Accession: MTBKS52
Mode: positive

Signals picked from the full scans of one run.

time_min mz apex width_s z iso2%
15.35 656.602 1.7e1 4 - -
15.35 371.107 1.6e1 3 - -
15.35 105.958 1.0e1 3 - -
15.36 634.629 4.0e1 8 - -
15.36 522.501 3.8e1 9 - -
15.36 508.272 3.0e1 7 - -
15.36 662.661 3.0e1 5 - -
15.36 574.534 2.9e1 4 - -
15.36 498.505 2.5e1 7 - -
15.36 256.914 2.5e1 5 - -
15.36 441.308 2.0e1 4 - -
15.36 485.292 1.3e1 5 - -
15.37 604.579 4.5e1 17 - -
15.37 508.484 3.8e1 12 - -
15.37 650.663 3.1e1 4 - -
15.37 619.607 2.2e1 5 - -
15.37 631.594 2.2e1 2 - -
15.37 509.486 2.1e1 8 - -
15.37 518.472 1.9e1 3 - -
15.37 554.415 1.8e1 4 - -
15.37 286.909 1.8e1 7 - -
15.37 601.426 1.7e1 3 - -
15.37 101.969 1.4e1 3 - -
15.37 526.536 3.8e1 7 - -
15.37 565.559 2.8e1 10 - -
15.37 512.523 2.7e1 8 - -
15.37 649.634 2.2e1 10 - -
15.37 704.696 1.6e1 4 - -
15.37 102.131 1.1e1 8 - -
15.37 687.652 1.0e1 4 - -
15.38 650.651 4.1e1 3 - -
15.38 494.467 2.5e1 4 - -
15.38 100.955 2.1e1 6 - -
15.38 103.958 2.0e1 38 - -
15.38 575.547 1.9e1 4 - -
15.38 559.372 1.6e1 6 - -
15.38 659.637 1.4e1 5 - -
15.38 301.147 1.3e1 7 - -
15.38 478.437 1.2e1 6 - -
15.39 550.535 5.7e1 20 1 -
15.39 101.010 4.0e1 17 - -
15.39 609.598 2.5e1 4 - -
15.39 482.465 2.5e1 4 - -
15.39 229.143 1.5e1 12 - -
15.39 485.486 1.4e1 4 - -
15.40 568.581 3.7e1 16 - -
15.40 284.914 3.5e1 14 - -
15.40 660.633 3.2e1 10 - -
15.40 633.606 2.4e1 7 - -
15.40 525.525 2.1e1 3 - -
15.40 422.346 1.8e1 6 - -
15.41 165.994 5.2e1 9 - -
15.41 580.572 5.1e1 14 - -
15.41 594.597 3.9e1 5 - -
15.41 595.592 2.6e1 11 - -
15.41 541.203 2.4e1 8 - -
15.41 597.610 2.1e1 3 - -
15.41 521.491 1.6e1 5 - -
15.41 671.617 1.3e1 5 - -
15.42 510.505 3.9e1 12 - -
15.42 539.533 2.6e1 8 - -
15.42 702.676 2.1e1 6 - -
15.42 968.541 1.0e1 4 - -
15.42 636.634 4.6e1 7 - -
15.42 690.668 3.0e1 7 - -
15.42 553.555 3.0e1 12 - -
15.42 674.651 2.5e1 4 - -
15.42 535.498 1.8e1 3 - -
15.42 718.710 1.8e1 6 - -
15.42 514.530 1.7e1 7 - -
15.42 207.021 1.6e1 7 - -
15.42 481.450 9.6e0 4 - -
15.43 563.536 3.6e1 18 - -
15.43 574.525 3.6e1 3 - -
15.43 508.267 2.7e1 6 - -
15.43 619.594 2.2e1 3 - -
15.43 656.612 2.1e1 3 - -
15.43 494.813 2.0e1 7 - -
15.43 625.634 1.9e1 7 - -
15.43 457.326 1.8e1 4 - -
15.44 560.509 3.6e1 5 - -
15.44 602.568 3.2e1 4 - -
15.44 621.612 2.7e1 9 - -
15.44 647.627 2.1e1 6 - -
15.44 313.900 1.5e1 5 - -
15.45 630.592 3.3e1 7 - -
15.45 690.686 3.0e1 8 - -
15.45 546.498 3.0e1 18 - -
15.45 551.542 2.1e1 3 - -
15.46 638.654 3.8e1 5 - -
15.46 662.650 3.7e1 7 - -
15.46 688.664 2.8e1 6 - -
15.46 658.625 2.6e1 14 - -
15.46 100.959 2.2e1 8 - -
15.46 603.572 2.1e1 6 - -
15.46 186.149 1.4e1 9 - -
15.46 621.418 9.1e0 4 - -
15.47 592.579 5.1e1 24 - -
15.47 608.609 4.5e1 17 - -
15.47 686.650 2.2e1 6 - -
15.47 584.520 1.9e1 7 - -
15.47 470.474 1.7e1 3 - -
15.47 673.651 1.6e1 8 - -
15.47 527.216 9.9e0 6 - -
15.48 550.529 5.5e1 14 - -
15.48 606.597 4.9e1 9 - -
15.48 591.560 3.0e1 8 - -
15.48 666.677 2.8e1 5 - -
15.48 644.610 2.8e1 6 - -
15.48 572.513 2.7e1 9 - -
15.48 716.692 1.7e1 3 - -
15.48 507.463 1.1e1 3 - -
15.48 496.482 3.8e1 18 - -
15.48 471.326 3.1e1 5 - -
15.48 138.981 3.0e1 8 - -
15.48 482.472 2.5e1 7 - -
15.48 611.642 2.2e1 5 - -
15.48 518.476 2.0e1 7 - -
15.48 651.661 1.7e1 5 - -
15.49 582.590 4.5e1 4 - -
15.49 678.677 3.1e1 6 - -
15.49 575.531 2.5e1 8 - -
15.49 670.620 2.4e1 4 - -
15.49 306.891 1.3e1 9 - -
15.49 125.977 1.1e1 4 - -
15.49 705.470 1.1e1 4 - -
15.50 562.537 5.1e1 8 - -
15.50 634.619 4.4e1 5 - -
15.50 632.618 4.2e1 10 - -
15.50 541.552 2.2e1 11 - -
15.50 273.168 2.1e1 6 - -
15.50 730.704 1.6e1 5 - -
15.50 619.460 1.0e1 3 - -
15.51 576.548 5.1e1 11 - -
15.51 648.637 3.8e1 7 - -
15.51 577.556 3.3e1 8 - -
15.51 492.455 1.8e1 6 - -
15.51 657.609 1.3e1 4 - -
15.52 620.607 4.3e1 13 - -
15.52 245.880 3.0e1 6 - -
15.52 514.531 1.8e1 5 - -
15.52 587.537 1.4e1 6 - -
15.52 468.460 1.4e1 3 - -
15.52 478.441 1.2e1 3 - -
15.52 603.407 1.0e1 4 - -
15.53 604.573 5.6e1 3 - -
15.53 618.589 4.8e1 3 - -
15.53 338.345 1.6e1 4 - -
15.53 675.658 1.5e1 5 - -
15.53 673.637 1.4e1 4 - -
15.53 720.726 1.3e1 4 - -
15.53 713.661 1.2e1 4 - -
15.53 538.535 5.5e1 12 - -
15.53 526.536 4.3e1 6 1 -
15.53 581.592 3.0e1 4 - -
15.53 642.600 2.3e1 8 - -
15.53 714.679 1.3e1 6 - -
15.53 102.507 9.1e0 4 - -
15.53 124.968 9.1e0 4 - -
15.54 608.601 5.8e1 5 - -
15.54 664.665 3.8e1 11 - -
15.54 508.480 3.6e1 8 - -
15.54 579.565 2.7e1 14 - -
15.54 628.579 2.7e1 3 - -
15.54 158.970 2.0e1 7 - -
15.54 691.703 1.6e1 4 - -
15.54 673.637 1.4e1 4 - -
15.55 524.517 5.7e1 43 1 -
15.55 646.621 3.7e1 7 - -
15.55 101.008 2.5e1 10 - -
15.55 700.676 2.2e1 5 - -
15.55 544.491 1.6e1 4 - -
15.55 136.026 1.2e1 5 - -
15.55 472.492 1.0e1 5 - -
15.55 928.259 1.0e1 10 - -
15.56 536.515 5.3e1 22 - -
15.56 313.269 3.9e1 9 - -
15.56 165.992 3.5e1 11 - -
15.56 630.605 3.5e1 4 - -
15.56 223.991 3.5e1 22 - -
15.56 600.546 3.2e1 8 - -
15.56 607.600 3.2e1 11 - -
15.56 633.602 2.6e1 7 - -
15.56 102.088 1.2e1 3 - -
15.57 510.500 4.5e1 7 - -
15.57 660.637 3.5e1 6 - -
15.57 560.518 3.4e1 5 - -
15.57 532.487 3.1e1 9 - -
15.57 482.461 3.1e1 3 - -
15.57 471.331 2.4e1 5 - -
15.57 597.610 2.3e1 5 - -
15.57 138.978 2.2e1 5 - -
15.57 927.236 2.2e1 4 - -
15.57 518.470 2.0e1 9 - -
15.57 499.499 1.2e1 5 - -
15.58 602.559 5.2e1 10 1 -
15.58 595.591 3.5e1 11 - -
15.58 560.511 3.2e1 5 - -
15.58 284.914 2.7e1 6 - -
15.58 556.567 2.4e1 7 - -
15.58 661.632 2.2e1 4 - -
15.58 450.382 1.7e1 8 - -
15.58 686.648 1.7e1 4 - -
15.58 112.090 1.4e1 5 - -
15.59 313.275 4.6e1 9 - -
15.59 182.965 4.4e1 9 - -
15.59 631.592 2.3e1 8 - -
15.59 542.565 2.3e1 11 - -
15.59 547.505 2.0e1 5 - -
15.59 497.486 1.7e1 4 - -
15.59 487.371 1.3e1 4 - -
15.59 556.479 1.2e1 3 - -
15.59 628.595 3.1e1 5 - -
15.59 591.576 2.5e1 3 - -
15.59 629.574 1.8e1 9 - -
15.59 601.552 1.4e1 3 - -
15.60 574.534 4.2e1 12 - -
15.60 142.989 3.3e1 16 - -
15.60 678.692 3.1e1 7 - -
15.60 520.485 3.1e1 18 - -
15.60 649.646 2.3e1 7 - -
15.60 505.256 2.3e1 6 - -
15.60 506.466 2.2e1 4 - -
15.60 102.507 9.5e0 4 - -
15.61 554.563 5.3e1 8 - -
15.61 593.576 3.8e1 7 - -
15.61 652.668 3.7e1 5 - -
15.61 512.521 3.4e1 16 - -
15.61 656.608 2.5e1 2 - -
15.61 659.628 2.4e1 3 - -
15.61 572.526 2.1e1 3 - -
15.61 100.955 1.9e1 3 - -
15.61 470.472 1.4e1 5 - -
15.61 675.430 1.0e1 7 - -
15.62 636.641 5.3e1 25 - -
15.62 624.640 4.2e1 5 - -
15.62 664.674 3.7e1 6 1 -
15.62 560.525 3.4e1 4 - -
15.62 567.566 3.1e1 12 - -
15.62 537.518 2.8e1 18 - -
15.62 672.648 2.6e1 4 - -
15.62 542.555 2.5e1 5 - -
15.62 698.652 2.3e1 5 - -
15.62 677.684 2.1e1 3 - -
15.62 685.647 1.6e1 4 - -
15.63 600.426 5.2e1 4 - -
15.63 634.628 5.0e1 5 - -
15.63 588.551 4.5e1 8 1 -
15.63 482.471 2.5e1 6 - -
15.63 696.661 1.7e1 4 - -
15.63 138.983 1.7e1 5 - -
15.63 715.202 1.6e1 4 - -
15.63 675.641 1.6e1 7 - -
15.63 182.192 1.4e1 4 - -
15.63 112.085 1.3e1 5 - -
15.63 533.495 1.2e1 3 - -
15.64 617.419 5.9e1 6 - -
15.64 604.581 4.6e1 6 - -
15.64 338.340 4.4e1 3 - -
15.64 406.325 3.7e1 3 - -
15.64 146.978 2.9e1 5 - -
15.64 649.655 2.6e1 9 - -
15.64 515.357 2.1e1 7 - -
15.64 927.256 1.6e1 6 - -
15.64 682.629 1.4e1 4 - -
15.64 599.408 5.0e1 4 - -
15.64 243.885 4.5e1 20 - -
15.64 617.580 2.5e1 6 - -
15.64 215.129 1.9e1 10 - -
15.64 301.147 1.8e1 5 - -
15.64 559.383 1.2e1 4 - -
15.64 156.990 1.0e1 5 - -
15.65 618.595 5.6e1 9 1 -
15.65 601.420 3.7e1 4 - -
15.65 427.301 2.9e1 5 - -
15.65 569.588 2.8e1 11 - -
15.65 583.590 2.4e1 8 - -
15.65 245.879 2.2e1 4 - -
15.65 528.552 2.1e1 4 - -
15.65 547.497 2.0e1 7 - -
15.65 679.700 1.7e1 4 - -
15.65 701.663 1.5e1 5 - -
15.65 671.632 1.4e1 5 - -
15.65 655.595 1.2e1 4 - -
15.66 800.534 3.9e1 12 - -
15.66 546.497 3.2e1 14 - -
15.66 591.562 3.0e1 6 - -
15.66 101.507 2.4e1 16 - -
15.66 706.694 2.2e1 3 - -
15.66 689.675 1.8e1 7 - -
15.66 100.958 1.7e1 8 - -
15.66 667.663 1.5e1 5 - -
15.66 286.913 1.3e1 5 - -
15.67 582.602 4.2e1 3 - -
15.67 690.678 3.0e1 9 - -
15.67 605.584 2.9e1 12 - -
15.67 635.631 2.6e1 10 - -
15.67 471.338 2.5e1 4 - -
15.67 273.164 2.5e1 5 - -
15.67 570.600 2.4e1 8 - -
15.67 629.576 2.1e1 4 - -
15.67 558.502 1.9e1 10 - -
15.67 170.098 1.4e1 5 - -
15.68 650.655 5.1e1 19 - -
15.68 520.493 3.2e1 7 - -
15.68 413.269 2.8e1 6 - -
15.68 670.626 2.6e1 5 - -
15.68 506.466 2.1e1 4 - -
15.68 568.438 2.1e1 10 - -
15.68 613.548 2.1e1 3 - -
15.68 657.621 1.9e1 8 - -
15.68 229.143 1.4e1 4 - -
15.69 594.601 5.4e1 5 - -
15.69 596.603 4.4e1 3 - -
15.69 638.654 4.4e1 6 - -
15.69 574.529 3.7e1 3 - -
15.69 534.507 3.6e1 4 - -
15.69 586.525 2.9e1 11 - -
15.69 573.394 2.7e1 10 - -
15.69 384.344 1.4e1 4 - -
15.69 167.991 9.1e0 3 - -
15.70 551.534 3.1e1 17 - -
15.70 672.641 2.8e1 5 - -
15.70 626.659 2.4e1 6 - -
15.70 601.549 1.9e1 5 - -
15.70 144.984 5.8e1 47 - -
15.70 406.331 4.9e1 8 1 -
15.70 588.546 4.9e1 13 - -
15.70 526.531 4.1e1 5 - -
15.70 584.605 2.9e1 4 - -
15.70 609.617 2.8e1 5 - -
15.70 498.508 2.6e1 5 - -
15.70 508.270 2.3e1 3 - -
15.70 700.674 1.8e1 3 - -
15.70 687.650 1.4e1 8 - -
15.70 557.469 9.1e0 5 - -
15.71 618.602 5.3e1 4 - -
15.71 610.627 4.7e1 17 - -
15.71 646.614 4.2e1 7 - -
15.71 597.621 2.4e1 3 - -
15.71 663.676 2.3e1 5 - -
15.71 561.528 2.1e1 7 - -
15.71 599.425 2.1e1 5 - -
15.71 167.987 1.1e1 4 - -
15.72 586.537 2.7e1 5 - -
15.72 484.484 1.9e1 7 - -
15.72 514.523 1.5e1 5 - -
15.72 497.480 1.2e1 5 - -
15.72 110.018 1.1e1 3 - -
15.73 571.396 4.5e1 4 - -
15.73 674.653 3.9e1 31 - -
15.73 612.478 3.0e1 5 - -
15.73 532.477 2.9e1 3 - -
15.73 651.662 2.5e1 7 - -
15.73 661.634 2.5e1 4 - -
15.73 525.514 2.2e1 5 - -
15.73 158.967 2.0e1 4 - -
15.73 355.286 1.9e1 5 - -
15.73 698.648 1.9e1 4 - -
15.73 521.481 1.8e1 13 - -
15.73 215.124 1.8e1 6 - -
15.73 715.194 1.7e1 5 - -
15.73 112.089 1.7e1 4 - -
15.73 101.967 1.0e1 7 - -
15.74 636.642 4.8e1 3 - -
15.74 522.498 4.4e1 13 - -
15.74 560.513 4.4e1 6 - -
15.74 572.519 3.9e1 7 - -
15.74 652.669 3.4e1 10 - -
15.74 621.606 3.0e1 4 - -
15.74 537.524 2.8e1 7 - -
15.74 623.630 2.8e1 16 - -
15.74 927.242 2.3e1 7 1 -
15.74 716.696 2.0e1 5 - -
15.74 480.453 1.7e1 3 - -
15.74 103.955 1.7e1 5 - -
15.74 673.652 1.4e1 7 - -
15.74 740.698 1.3e1 4 - -
15.74 339.340 9.2e0 6 - -
15.75 606.600 5.9e1 8 - -
15.75 562.525 5.5e1 6 - -
15.75 534.497 4.8e1 12 - -
15.75 243.889 4.8e1 5 - -
15.75 112.517 4.7e1 16 - -
15.75 186.985 4.2e1 14 - -
15.75 577.555 2.9e1 5 - -
15.75 656.595 2.7e1 5 - -
15.75 640.668 1.7e1 5 - -
15.75 306.896 1.0e1 5 - -
15.75 602.567 3.9e1 3 - -
15.75 581.579 3.7e1 12 - -
15.75 600.541 3.0e1 6 - -
15.75 649.641 2.9e1 7 - -
15.75 680.700 2.5e1 18 - -
15.75 529.246 2.0e1 5 - -
15.76 526.538 4.3e1 7 - -
15.76 704.696 2.2e1 4 - -
15.76 629.562 2.0e1 5 - -
15.76 138.982 1.7e1 6 - -
15.77 634.632 5.5e1 9 - -
